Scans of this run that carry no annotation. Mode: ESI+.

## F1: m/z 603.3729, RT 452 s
603.3730   100

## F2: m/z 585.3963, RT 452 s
227.1973   8;
354.0735   4;
558.0193   16;
585.3978   100

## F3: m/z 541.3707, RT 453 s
227.1992   7;
228.1991   4;
541.3693   100

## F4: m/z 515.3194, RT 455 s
151.0849   2;
512.5027   2;
515.3182   100

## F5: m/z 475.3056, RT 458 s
472.2928   7;
473.2920   5;
475.3046   100

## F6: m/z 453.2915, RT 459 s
450.2865   6;
450.7924   5;
453.2921   100

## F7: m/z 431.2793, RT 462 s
373.2353   21;
431.2787   100

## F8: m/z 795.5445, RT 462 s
795.5447   100

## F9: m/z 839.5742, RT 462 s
354.0741   4;
839.5709   100

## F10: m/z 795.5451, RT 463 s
795.4259   1;
795.5457   100

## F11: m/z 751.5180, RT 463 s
751.5187   100

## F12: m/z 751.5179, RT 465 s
751.2493   1;
751.4132   1;
751.5190   100

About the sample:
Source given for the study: Marine Sediment
Acquired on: impact
Sample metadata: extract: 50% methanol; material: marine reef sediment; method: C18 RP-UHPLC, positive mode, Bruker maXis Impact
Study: SEED Sediment Samples Dec 2018
Tags: Marine Sediment, Reef, Soil
